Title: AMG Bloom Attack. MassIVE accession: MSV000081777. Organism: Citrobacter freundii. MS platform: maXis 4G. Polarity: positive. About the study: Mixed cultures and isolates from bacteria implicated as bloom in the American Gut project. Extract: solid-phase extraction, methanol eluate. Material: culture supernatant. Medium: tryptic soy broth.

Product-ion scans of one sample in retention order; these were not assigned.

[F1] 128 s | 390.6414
(84.0556,37)
(86.0708,13)
(120.0453,7)
(129.0643,14)
(130.0125,10)
(147.0347,27)
(183.0976,14)
(197.1084,9)
(219.0982,8)
(227.0377,10)
(244.0595,100)
(245.0607,11)
(275.0737,7)
(341.1572,14)

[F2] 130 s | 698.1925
(143.0728,14)
(171.0587,16)
(183.0920,84)
(211.0789,60)
(217.0509,74)
(268.0825,18)
(294.0901,15)
(312.0955,58)
(318.0678,30)
(482.1480,85)
(483.1514,22)
(528.1389,100)
(529.1415,32)
(698.1912,45)

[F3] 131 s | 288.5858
(83.0326,3)
(86.0675,22)
(95.0281,3)
(110.0349,100)
(111.0368,6)
(116.0323,68)
(117.0354,4)
(138.0217,4)
(161.0568,4)
(178.0763,27)
(223.0835,37)
(224.0860,4)
(251.0692,41)
(252.0722,6)

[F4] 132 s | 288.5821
(86.0664,28)
(110.0334,100)
(111.0360,7)
(116.0307,86)
(117.0336,5)
(138.0192,4)
(161.0545,5)
(178.0736,24)
(183.0881,3)
(206.0598,3)
(223.0806,42)
(224.0821,6)
(251.0659,53)
(252.0677,8)

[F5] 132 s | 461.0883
(110.0333,9)
(157.0443,11)
(178.0735,3)
(205.0314,14)
(223.0806,5)
(229.0775,100)
(230.0803,11)
(233.0165,4)
(251.0666,11)

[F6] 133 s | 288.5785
(83.0301,3)
(86.0654,23)
(110.0319,100)
(111.0342,5)
(116.0294,72)
(117.0316,5)
(138.0174,3)
(161.0526,4)
(178.0714,23)
(223.0775,37)
(224.0793,5)
(251.0622,41)
(252.0655,7)

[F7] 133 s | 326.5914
(84.0136,6)
(86.0654,32)
(130.0039,13)
(147.0243,21)
(169.0743,23)
(185.1001,43)
(186.1027,6)
(191.0796,4)
(197.0596,16)
(213.0851,18)
(227.0233,14)
(244.0440,100)
(245.0462,11)
(310.1045,14)

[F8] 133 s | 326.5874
(84.0130,6)
(86.0644,31)
(130.0022,14)
(147.0228,22)
(169.0723,21)
(185.0979,42)
(186.1002,4)
(191.0770,4)
(197.0572,15)
(213.0829,16)
(227.0204,15)
(244.0410,100)
(245.0435,12)
(310.1007,14)

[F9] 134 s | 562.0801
(104.0129,10)
(130.0365,7)
(175.0420,6)
(185.0224,10)
(203.0269,7)
(229.0689,100)
(230.0718,12)
(316.0141,9)
(360.0609,15)
(562.0809,4)

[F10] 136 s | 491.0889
(120.0316,8)
(136.0204,17)
(199.0282,4)
(217.0464,7)
(227.0113,4)
(229.0628,100)
(230.0646,11)
(235.0497,11)
(245.0237,8)
(263.0349,9)
(344.0429,17)
(374.0222,5)

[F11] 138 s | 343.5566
(112.0386,13)
(120.0288,9)
(127.0316,10)
(142.0364,31)
(155.0148,7)
(156.0280,17)
(157.0404,5)
(169.0356,16)
(186.0545,13)
(197.0188,8)
(214.0385,33)
(229.0570,100)
(230.0597,13)
(311.0498,8)

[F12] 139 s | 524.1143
(86.0574,15)
(116.0187,23)
(169.0587,74)
(185.0835,21)
(197.0417,96)
(198.0440,10)
(213.0657,22)
(215.0440,7)
(310.0765,40)
(312.0550,100)
(313.0578,15)
(381.1175,12)
(409.1015,30)
(524.1105,7)

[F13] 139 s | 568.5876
(84.0426,4)
(86.0574,9)
(115.0345,6)
(129.0448,13)
(133.0017,5)
(183.0688,5)
(198.0372,8)
(212.9935,10)
(226.0196,24)
(227.0219,4)
(230.0123,100)
(231.0113,12)
(339.0545,8)
(468.0387,5)

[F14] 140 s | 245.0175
(86.0570,3)
(98.0132,3)
(120.0249,30)
(121.0258,3)
(125.0125,2)
(130.9912,1)
(137.0080,1)
(152.9963,5)
(154.0032,39)
(155.0057,4)
(172.0335,7)
(217.0351,14)
(218.0383,2)
(245.0179,100)

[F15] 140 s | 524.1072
(86.0561,14)
(116.0175,26)
(169.0565,62)
(185.0813,20)
(197.0390,94)
(198.0411,11)
(213.0629,21)
(215.0422,9)
(263.0209,10)
(310.0719,42)
(312.0508,100)
(313.0542,17)
(381.1147,10)
(409.0949,29)

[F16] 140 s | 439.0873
(86.0554,39)
(98.0132,4)
(116.0159,23)
(183.0640,55)
(184.0662,6)
(211.0459,100)
(212.0489,11)
(213.0578,5)
(229.0478,38)
(324.0775,64)
(325.0806,10)
(326.0559,33)
(327.0574,5)
(439.0876,88)

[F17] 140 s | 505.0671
(86.0551,6)
(136.0115,20)
(229.0479,100)
(230.0504,12)
(249.0437,10)
(277.0260,5)

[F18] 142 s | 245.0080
(98.0107,7)
(103.0037,2)
(120.0210,49)
(121.0230,4)
(125.0080,2)
(152.9910,4)
(153.9974,35)
(154.9995,3)
(172.0284,5)
(217.0269,7)
(218.0296,2)
(245.0083,100)

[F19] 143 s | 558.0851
(171.0737,3)
(199.0572,3)
(263.0239,29)
(264.0272,4)
(360.0344,100)
(361.0370,22)

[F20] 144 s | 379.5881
(84.0169,19)
(102.0217,50)
(118.0482,100)
(120.0418,28)
(143.0717,58)
(171.0581,50)
(199.0450,28)
(217.0644,85)
(227.0301,64)
(229.0464,35)
(245.0503,86)
(268.0806,56)
(326.0674,19)
(344.0731,88)

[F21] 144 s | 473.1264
(120.0420,8)
(217.0647,15)
(229.0822,100)
(230.0845,11)
(245.0508,12)
(376.1046,7)
(473.1264,9)

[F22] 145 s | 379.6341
(84.0262,23)
(102.0336,58)
(118.0625,100)
(120.0565,42)
(143.0890,61)
(171.0791,52)
(199.0687,29)
(217.0908,88)
(227.0585,61)
(229.0737,37)
(245.0802,80)
(268.1132,45)
(326.1061,26)
(344.1148,80)

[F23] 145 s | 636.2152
(86.0788,13)
(116.0472,19)
(120.0561,37)
(136.0480,38)
(183.1117,15)
(233.0838,53)
(233.1215,18)
(244.0818,13)
(261.0732,58)
(279.0797,17)
(358.1407,12)
(376.1123,100)
(377.1160,22)
(636.2167,12)

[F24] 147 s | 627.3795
(120.0852,6)
(127.0917,13)
(155.0882,20)
(183.1582,4)
(217.1436,12)
(229.1654,40)
(230.1681,4)
(245.1393,6)
(286.1894,13)
(383.2467,55)
(384.2505,12)
(399.2232,3)
(530.3236,3)
(627.3795,100)

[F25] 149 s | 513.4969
(84.0774,9)
(120.1292,21)
(126.1060,8)
(171.2187,29)
(195.1918,11)
(199.2255,12)
(217.2223,21)
(227.1952,10)
(245.2143,100)
(246.2182,13)
(342.3219,13)
(344.3231,8)
(455.4520,14)
(472.4850,6)

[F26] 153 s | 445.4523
(120.1356,13)
(127.1450,11)
(136.1384,100)
(155.1530,21)
(217.2352,28)
(229.2616,58)
(235.2537,53)
(236.2576,8)
(245.2428,24)
(263.2608,19)
(286.3101,14)
(383.4079,63)
(384.4107,13)
(399.3896,31)

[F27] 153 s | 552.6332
(126.1124,5)
(183.2340,24)
(184.2386,5)
(211.2427,35)
(212.2463,4)
(229.2611,100)
(230.2210,13)
(230.2638,8)
(324.3790,28)
(326.3600,4)
(342.3991,13)
(421.4788,4)
(439.4942,6)
(552.6320,85)

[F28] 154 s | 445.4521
(120.1361,12)
(127.1454,9)
(136.1382,100)
(137.1413,11)
(155.1532,20)
(217.2345,24)
(229.2617,59)
(235.2538,59)
(245.2419,22)
(263.2631,15)
(286.3092,12)
(383.4068,51)
(384.4103,10)
(399.3880,30)

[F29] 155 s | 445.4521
(120.1359,16)
(127.1445,20)
(136.1377,100)
(155.1536,22)
(217.2347,33)
(229.2614,57)
(235.2536,59)
(236.2583,11)
(245.2431,28)
(263.2617,19)
(286.3087,13)
(383.4070,57)
(384.4120,12)
(399.3879,25)

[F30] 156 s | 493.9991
(116.1234,100)
(120.1355,8)
(136.1378,34)
(155.1530,13)
(217.2353,21)
(229.2620,16)
(235.2527,24)
(244.2410,8)
(263.2608,10)
(269.2192,8)
(337.3808,18)
(365.3868,17)
(399.3890,13)
(480.5095,8)
